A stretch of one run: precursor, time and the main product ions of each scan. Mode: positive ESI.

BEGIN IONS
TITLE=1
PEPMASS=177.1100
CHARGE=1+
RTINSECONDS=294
136.087 21
144.831 5
177.113 100
END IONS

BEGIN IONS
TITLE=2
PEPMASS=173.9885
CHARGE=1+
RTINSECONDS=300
132.081 100
133.850 19
END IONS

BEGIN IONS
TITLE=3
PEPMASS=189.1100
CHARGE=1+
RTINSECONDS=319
66.073 26
107.061 50
126.996 27
148.087 35
172.087 100
END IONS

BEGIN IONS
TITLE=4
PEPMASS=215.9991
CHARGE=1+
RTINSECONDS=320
87.977 100
173.989 45
END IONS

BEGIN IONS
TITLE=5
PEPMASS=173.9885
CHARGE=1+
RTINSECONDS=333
53.977 19
72.046 18
87.977 26
131.074 17
132.081 100
133.077 24
END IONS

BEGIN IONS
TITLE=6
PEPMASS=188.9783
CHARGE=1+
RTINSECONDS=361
118.950 43
119.957 63
120.965 25
136.960 19
148.087 72
156.970 100
172.086 95
END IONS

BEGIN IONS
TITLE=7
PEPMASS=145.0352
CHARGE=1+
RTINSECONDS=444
55.935 2
56.965 1
58.913 1
62.930 11
72.937 4
78.997 2
84.960 13
97.008 5
102.970 1
103.956 6
104.009 4
111.872 1
116.951 1
118.968 6
120.965 1
121.966 43
122.019 100
122.964 2
126.955 12
140.951 1
END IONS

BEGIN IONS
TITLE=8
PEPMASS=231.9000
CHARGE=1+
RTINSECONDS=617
58.074 13
62.061 19
121.100 15
208.884 100
231.901 41
END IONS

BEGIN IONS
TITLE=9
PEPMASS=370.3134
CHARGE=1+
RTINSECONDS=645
73.047 58
77.006 3
91.057 100
113.107 3
114.074 8
114.091 19
118.032 4
136.042 29
149.045 3
167.055 2
198.827 2
227.020 2
268.980 14
285.010 76
299.062 5
303.018 3
355.070 38
370.314 4
END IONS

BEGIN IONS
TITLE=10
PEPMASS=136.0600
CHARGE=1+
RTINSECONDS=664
67.055 2
70.942 5
78.099 2
94.065 3
95.060 4
95.086 2
109.076 3
110.060 2
111.969 4
121.101 2
136.062 100
END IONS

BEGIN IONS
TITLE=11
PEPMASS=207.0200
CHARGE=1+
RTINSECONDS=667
73.992 1
88.021 1
113.964 2
115.964 100
116.053 2
116.972 5
122.925 2
133.975 24
156.991 4
165.114 5
165.991 9
184.002 13
185.871 1
190.097 2
END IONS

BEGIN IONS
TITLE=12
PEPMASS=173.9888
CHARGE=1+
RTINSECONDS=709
132.081 100
133.077 53
END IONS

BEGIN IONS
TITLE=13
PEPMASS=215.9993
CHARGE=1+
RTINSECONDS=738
87.977 100
134.935 4
173.989 47
199.127 5
END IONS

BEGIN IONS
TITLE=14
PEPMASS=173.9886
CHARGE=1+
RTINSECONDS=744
87.977 26
132.081 100
END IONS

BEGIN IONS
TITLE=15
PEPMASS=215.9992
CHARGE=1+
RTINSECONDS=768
87.977 100
173.989 46
END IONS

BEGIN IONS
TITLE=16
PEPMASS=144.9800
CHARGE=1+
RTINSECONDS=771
62.929 18
103.956 14
121.966 100
122.970 1
131.962 1
144.982 6
END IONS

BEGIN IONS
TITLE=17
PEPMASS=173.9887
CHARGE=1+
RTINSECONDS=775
87.977 36
118.066 30
132.081 100
133.133 22
END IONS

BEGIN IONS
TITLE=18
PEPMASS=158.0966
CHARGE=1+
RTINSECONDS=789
68.916 2
90.977 30
99.940 2
102.091 5
158.096 100
END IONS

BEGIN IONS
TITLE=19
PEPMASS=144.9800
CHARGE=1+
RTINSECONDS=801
62.929 20
80.939 1
103.956 16
121.966 100
122.970 1
131.962 1
144.982 6
END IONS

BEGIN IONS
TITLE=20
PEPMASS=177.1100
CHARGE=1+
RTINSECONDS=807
71.913 5
135.091 7
136.087 30
177.114 100
END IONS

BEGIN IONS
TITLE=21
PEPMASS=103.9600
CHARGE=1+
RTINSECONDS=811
62.929 100
END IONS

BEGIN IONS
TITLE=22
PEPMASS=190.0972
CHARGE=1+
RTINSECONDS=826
66.034 7
84.044 9
107.060 28
108.056 9
108.081 6
109.076 4
124.087 3
125.071 22
132.081 3
147.091 3
148.087 28
149.071 10
149.082 14
149.107 12
150.055 9
150.103 7
151.110 6
162.103 4
172.087 13
173.082 13
173.108 9
190.095 100
END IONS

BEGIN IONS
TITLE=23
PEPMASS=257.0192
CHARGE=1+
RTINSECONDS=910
84.960 6
91.046 7
111.089 100
115.979 8
189.032 33
195.894 12
203.882 9
213.907 10
219.037 7
251.849 8
251.884 8
252.849 14
END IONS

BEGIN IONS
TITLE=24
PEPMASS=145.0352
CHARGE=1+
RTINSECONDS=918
53.939 1
55.935 4
62.929 8
67.935 1
70.973 1
72.938 2
78.997 1
84.960 12
90.948 4
97.008 4
102.970 2
103.956 8
104.009 4
112.082 1
116.951 1
118.967 8
121.152 1
121.966 48
122.019 100
122.964 1
126.955 10
145.035 2
END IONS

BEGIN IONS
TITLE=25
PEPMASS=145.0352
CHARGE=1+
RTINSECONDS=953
55.935 1
62.929 2
72.081 1
72.937 1
84.960 14
90.947 2
97.008 7
102.970 1
104.009 5
117.959 1
118.967 5
121.966 18
122.019 100
126.955 7
END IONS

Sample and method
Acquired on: Q Exactive
Study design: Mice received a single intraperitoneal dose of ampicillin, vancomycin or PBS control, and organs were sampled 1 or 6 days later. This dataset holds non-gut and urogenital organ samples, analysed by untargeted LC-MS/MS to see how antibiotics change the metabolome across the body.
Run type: blank
Dataset: ABX 3D Mouse Plates 22-28
